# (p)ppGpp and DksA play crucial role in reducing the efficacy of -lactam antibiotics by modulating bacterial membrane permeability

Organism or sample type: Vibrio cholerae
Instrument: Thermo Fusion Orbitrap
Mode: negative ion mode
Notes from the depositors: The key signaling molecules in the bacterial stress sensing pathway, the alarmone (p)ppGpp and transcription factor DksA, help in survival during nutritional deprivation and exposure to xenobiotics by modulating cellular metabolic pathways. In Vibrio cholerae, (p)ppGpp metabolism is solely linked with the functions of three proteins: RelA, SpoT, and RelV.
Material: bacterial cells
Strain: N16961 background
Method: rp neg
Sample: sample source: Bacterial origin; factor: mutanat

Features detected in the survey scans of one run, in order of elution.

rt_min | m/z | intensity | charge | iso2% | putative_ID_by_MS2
9.36 | 322.9936 | 7.9e4 | - | - |
9.36 | 537.0168 | 7.1e4 | - | - |
9.36 | 490.9948 | 6.1e4 | - | - |
9.36 | 458.9887 | 6.0e4 | - | - |
9.36 | 342.9996 | 5.7e4 | - | - |
9.36 | 337.0092 | 4.8e4 | - | - |
9.36 | 298.9934 | 4.7e4 | - | - |
9.36 | 551.0324 | 4.5e4 | - | - |
9.36 | 394.9761 | 4.5e4 | - | - |
9.36 | 334.9935 | 4.2e4 | - | - |
9.36 | 417.0168 | 4.2e4 | - | - |
9.39 | 354.9998 | 7.9e4 | - | - |
9.39 | 415.0010 | 4.2e4 | - | - |
9.45 | 420.2507 | 9.9e6 | 1 | - | C22H34N3O5-
9.45 | 437.2407 | 6.5e5 | - | - |
9.48 | 506.1965 | 7.1e4 | - | - |
9.48 | 375.0060 | 3.7e4 | - | - |
9.50 | 432.9917 | 4.1e4 | - | - |
9.53 | 293.1760 | 1.8e6 | 1 | - |
9.53 | 361.1634 | 1.7e5 | - | - |
9.53 | 523.0011 | 7.8e4 | - | - |
9.53 | 396.9913 | 5.0e4 | - | - |
9.53 | 452.9980 | 5.0e4 | - | - |
9.53 | 388.9856 | 4.1e4 | - | - |
9.56 | 555.0073 | 7.1e4 | - | - |
9.56 | 587.0136 | 6.4e4 | - | - |
9.56 | 569.0229 | 6.3e4 | - | - |
9.56 | 485.0042 | 5.1e4 | - | - |
9.56 | 392.9967 | 5.0e4 | - | - |
9.56 | 420.9918 | 4.0e4 | - | - |
9.56 | 508.9856 | 3.7e4 | - | - |
9.56 | 597.0179 | 3.7e4 | - | - |
9.59 | 447.1345 | 5.1e5 | - | - |
9.59 | 372.9905 | 7.2e4 | - | - |
9.59 | 572.9980 | 6.0e4 | - | - |
9.59 | 601.0293 | 5.9e4 | - | - |
9.59 | 360.9904 | 5.8e4 | - | - |
9.59 | 583.0387 | 4.7e4 | - | - |
9.59 | 535.0013 | 4.0e4 | - | - |
9.59 | 464.9979 | 3.7e4 | - | - |
9.62 | 437.0030 | 4.3e4 | - | - |
9.62 | 517.0105 | 4.3e4 | - | - |
9.62 | 356.9793 | 3.6e4 | - | - |
9.65 | 285.1263 | 1.8e5 | - | - |
9.65 | 340.9841 | 5.9e4 | - | - |
9.65 | 651.0263 | 5.2e4 | - | - |
9.65 | 540.9919 | 5.1e4 | - | - |
9.65 | 567.0072 | 4.6e4 | - | - |
9.65 | 633.0356 | 4.2e4 | - | - |
9.65 | 416.9966 | 3.8e4 | - | - |
9.65 | 470.9887 | 3.7e4 | - | - |
9.65 | 563.0322 | 3.7e4 | - | - |
9.68 | 194.0822 | 1.1e6 | - | - | C10H12NO3-
9.68 | 502.9949 | 4.1e4 | - | - |
9.71 | 619.0199 | 6.6e4 | - | - |
9.71 | 637.0105 | 6.0e4 | - | - |
9.71 | 605.0043 | 5.4e4 | - | - |
9.71 | 549.0168 | 4.2e4 | - | - |
9.71 | 683.0326 | 3.9e4 | - | - |
9.71 | 581.0230 | 3.7e4 | - | - |
9.74 | 291.1604 | 1.8e5 | - | - | C17H23O4-
9.74 | 599.0136 | 4.5e4 | - | - |
9.77 | 390.9811 | 4.7e4 | - | - |
9.80 | 669.0169 | 5.2e4 | - | - |
9.80 | 655.0012 | 4.3e4 | - | - |
9.80 | 622.9950 | 4.0e4 | - | - |
9.80 | 454.9937 | 3.8e4 | - | - |
9.80 | 824.4677 | 3.7e4 | 1 | - |
9.80 | 687.0076 | 3.6e4 | - | - |
9.83 | 756.4801 | 1.0e5 | 1 | - |
9.86 | 584.9980 | 3.8e4 | - | - |
9.86 | 249.1531 | 3.6e4 | - | - |
9.89 | 617.0042 | 3.7e4 | - | - |
9.89 | 353.2158 | 3.7e4 | - | - |
9.92 | 422.3278 | 2.2e5 | - | - |
9.98 | 215.1653 | 2.3e5 | - | - | C12H23O3-
10.04 | 233.1548 | 3.8e5 | - | - |
10.04 | 275.1655 | 1.8e5 | - | - |
10.04 | 485.2829 | 5.4e4 | 1 | - |
10.07 | 295.1375 | 7.7e4 | 1 | - |
10.13 | 293.1796 | 1.5e5 | 1 | - | C14H29O4S-
10.13 | 283.1375 | 1.5e5 | 1 | - |
10.13 | 313.2386 | 9.4e4 | - | - |
10.13 | 813.4902 | 3.7e4 | 1 | - |
10.13 | 483.2731 | 3.7e4 | 1 | - |
10.16 | 693.4714 | 6.5e5 | 1 | 8 |
10.16 | 787.4747 | 1.1e5 | 1 | 11 |
10.19 | 241.1810 | 3.8e5 | - | - | C14H25O3-
10.19 | 686.4769 | 1.4e5 | 1 | - |
10.19 | 422.2316 | 6.4e4 | - | - | LPE 14:1, C19H38NO7P [M-H]-
10.22 | 714.5084 | 3.2e6 | 1 | 10 |
10.22 | 717.4715 | 7.7e5 | 1 | - | PG 32:2, C38H71O10P [M-H]-
10.22 | 782.4957 | 2.5e5 | 1 | 10 | C40H74NNaO10P-
10.22 | 747.5172 | 9.5e4 | 1 | 16 | PG 34:1, C40H77O10P [M-H]-
10.22 | 850.4831 | 6.3e4 | - | - |
10.22 | 773.5342 | 4.9e4 | 1 | - |
10.25 | 704.4878 | 4.9e4 | 1 | - |
10.31 | 265.1481 | 2.3e7 | 1 | 4 |
10.31 | 333.1354 | 3.2e5 | 1 | - |
10.31 | 350.1256 | 7.1e4 | - | - |
